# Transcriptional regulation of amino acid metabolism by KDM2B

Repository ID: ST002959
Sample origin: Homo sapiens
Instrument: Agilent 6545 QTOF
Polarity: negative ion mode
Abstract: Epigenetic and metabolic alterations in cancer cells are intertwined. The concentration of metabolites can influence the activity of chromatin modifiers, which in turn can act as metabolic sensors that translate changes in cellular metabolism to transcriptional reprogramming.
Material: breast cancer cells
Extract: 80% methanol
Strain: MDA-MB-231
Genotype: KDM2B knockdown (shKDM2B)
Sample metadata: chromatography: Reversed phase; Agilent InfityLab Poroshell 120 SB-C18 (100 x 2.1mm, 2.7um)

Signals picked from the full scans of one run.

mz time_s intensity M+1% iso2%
587.9144 76 8.6e4 - -
571.4304 76 8.5e4 - -
500.9731 76 7.3e4 - -
685.0080 76 6.9e4 - -
526.0348 76 5.3e4 - -
343.9561 77 3.9e5 - -
463.9152 77 2.8e5 - -
122.9743 77 2.6e5 - -
406.0752 77 2.3e5 - -
525.9146 77 2.2e5 - -
318.0592 77 2.0e5 - -
445.9754 77 1.9e5 - -
467.9564 77 1.9e5 - -
521.8734 77 1.8e5 - -
344.0753 77 1.7e5 - -
565.9339 77 1.6e5 - -
428.0579 77 1.5e5 - -
583.8753 77 1.5e5 - -
540.4307 77 1.1e5 - -
242.0515 77 9.9e4 - -
250.0210 77 9.6e4 - -
543.9515 77 9.6e4 - -
210.9617 77 9.0e4 - -
260.0885 77 8.9e4 - -
379.0829 77 8.5e4 - -
445.0539 77 8.1e4 - -
368.0550 77 7.9e4 - -
424.0167 77 6.6e4 - -
499.9882 77 5.7e4 - -
233.0776 78 3.1e5 - -
345.9539 78 2.2e5 - -
222.0070 78 2.2e5 - -
203.0663 78 2.1e5 - -
199.0183 78 1.7e5 - -
188.0198 78 1.7e5 - -
465.9140 78 1.3e5 - -
407.9551 78 1.2e5 - -
247.9763 78 1.0e5 - -
330.0500 78 9.4e4 - -
480.4508 78 9.2e4 - -
306.0407 78 8.9e4 - -
579.8321 78 8.8e4 - -
354.7800 78 8.7e4 - -
376.0181 78 7.4e4 - -
639.7887 78 6.2e4 - -
346.0726 78 5.6e4 - -
569.4098 78 5.5e4 - -
286.9338 78 4.6e4 - -
304.0444 78 3.0e5 - -
366.0573 78 2.2e5 - -
410.7422 78 1.8e5 - -
164.8349 78 1.7e5 - -
341.9123 78 1.6e5 - -
352.7836 78 1.6e5 - -
245.9790 78 1.4e5 - -
577.7881 78 1.2e5 - -
519.8307 78 1.2e5 - -
523.0772 78 1.1e5 - -
201.8013 78 9.8e4 - -
867.9732 78 9.6e4 - -
759.1270 78 8.1e4 - -
305.9353 78 7.4e4 - -
570.4091 78 7.3e4 - -
457.8298 78 6.2e4 - -
522.6492 78 4.3e4 - -
283.0784 79 1.8e5 - -
588.6602 79 6.3e4 - -
287.0524 79 5.6e4 - -
429.7282 79 5.4e4 - -
481.4498 79 5.0e4 - -
153.8674 79 4.9e4 - -
515.7872 79 4.4e4 - -
436.9667 79 4.3e4 - -
192.0328 80 3.9e5 - -
160.0604 80 3.9e5 - -
242.9847 80 2.8e5 - -
234.9922 80 2.6e5 - -
149.0443 80 2.1e5 - -
89.0229 80 1.7e5 - -
282.7780 80 1.2e5 - -
267.9631 80 8.8e4 - -
294.9487 80 8.0e4 - -
509.4300 80 7.6e4 - -
538.8881 80 7.1e4 - -
205.0347 80 6.6e4 - -
526.6587 80 5.2e4 - -
567.0524 80 5.2e4 - -
622.5911 80 4.8e4 - -
274.1047 81 3.6e5 - -
384.7178 81 2.2e5 - -
444.6740 81 1.3e5 - -
114.0546 81 1.2e5 - -
460.9545 81 1.1e5 - -
522.9536 81 1.0e5 - -
458.9479 81 9.5e4 - -
468.7011 81 9.1e4 - -
342.7337 81 8.7e4 - -
560.5914 81 8.3e4 - -
459.9705 81 8.2e4 - -
236.9891 81 8.1e4 - -
586.6153 81 6.6e4 - -
226.9488 81 5.9e4 - -
558.5950 81 5.4e4 - -
540.4070 81 4.5e4 - -
398.7895 81 4.3e4 - -
360.9712 81 3.2e5 - -
424.9775 81 2.0e5 - -
425.0811 81 1.9e5 - -
221.0594 81 1.4e5 - -
266.0882 81 1.2e5 - -
502.6336 81 1.2e5 - -
704.0516 81 1.2e5 22 -
442.6773 81 1.1e5 - -
539.4096 81 9.3e4 41 -
382.7214 81 9.3e4 - -
208.0280 81 8.3e4 - -
500.6356 81 7.7e4 - -
562.5890 81 7.3e4 - -
544.9358 81 7.1e4 - -
807.9696 81 6.8e4 - -
567.3662 81 6.3e4 - -
528.6566 81 6.2e4 - -
249.9923 81 6.2e4 - -
597.3671 81 5.8e4 - -
368.9996 81 5.8e4 - -
484.9335 81 5.6e4 - -
440.6806 81 4.8e4 - -
602.8952 81 4.7e4 - -
476.8886 81 4.5e4 - -
805.9753 82 2.2e5 - -
863.9313 82 1.1e5 - -
418.9290 82 1.1e5 - -
380.0159 82 1.1e5 - -
280.8265 82 1.0e5 - -
134.0459 82 9.7e4 - -
148.0061 82 8.5e4 - -
865.9287 82 7.9e4 - -
566.3674 82 7.5e4 - -
535.3655 82 7.2e4 - -
540.8946 82 7.0e4 - -
568.3876 82 6.6e4 - -
338.7856 82 6.4e4 - -
688.5388 82 5.9e4 - -
447.0628 82 5.8e4 - -
578.3572 82 5.6e4 - -
921.8925 82 5.2e4 - -
207.8360 82 4.8e4 - -
308.9782 82 4.7e4 - -
205.8391 82 4.7e4 - -
400.6924 82 4.7e4 - -
261.0727 83 3.0e5 11 -
218.8732 83 2.5e5 - -
278.8296 83 2.2e5 - -
657.0369 83 2.2e5 44 -
803.9272 83 2.1e5 19 -
628.5574 83 1.9e5 - -
801.9327 83 1.9e5 27 -
482.9358 83 1.4e5 - -
656.0759 83 1.2e5 - -
707.9960 83 1.1e5 - -
861.8871 83 1.1e5 - -
537.3875 83 1.0e5 - -
717.0178 83 8.7e4 58 -
508.4089 83 8.5e4 - -
409.0759 83 8.3e4 - -
407.0312 83 8.3e4 - -
470.9828 83 8.2e4 - -
644.0300 83 7.9e4 - -
715.9933 83 7.9e4 - -
859.8933 83 7.0e4 - -
677.0471 83 6.9e4 - -
714.9948 83 6.3e4 - -
506.3870 83 5.9e4 - -
919.8467 83 5.1e4 - -
119.9457 83 4.9e4 - -
607.3363 83 4.5e4 - -
418.1125 83 2.4e5 14 -
539.1397 83 1.4e5 - -
357.1045 83 1.3e5 - -
696.0453 83 1.2e5 - -
230.8994 83 9.9e4 - -
201.0529 83 8.6e4 - -
541.1366 83 5.7e4 - -
654.0967 83 5.5e4 - -
622.0685 83 5.1e4 - -
742.2200 83 4.7e4 - -
162.0397 84 1.7e5 - -
162.9770 84 1.6e5 - -
638.0645 84 6.6e4 - -
126.9790 84 6.4e4 - -
655.0684 84 6.4e4 - -
88.0025 84 5.7e4 - -
565.9204 85 3.8e5 - -
189.0203 85 2.9e5 - -
247.0934 85 2.7e5 - -
299.0372 85 2.6e5 - -
380.0038 85 2.4e5 - -
580.1657 85 2.3e5 23 47
456.0759 85 1.8e5 - -
227.0259 85 1.8e5 - -
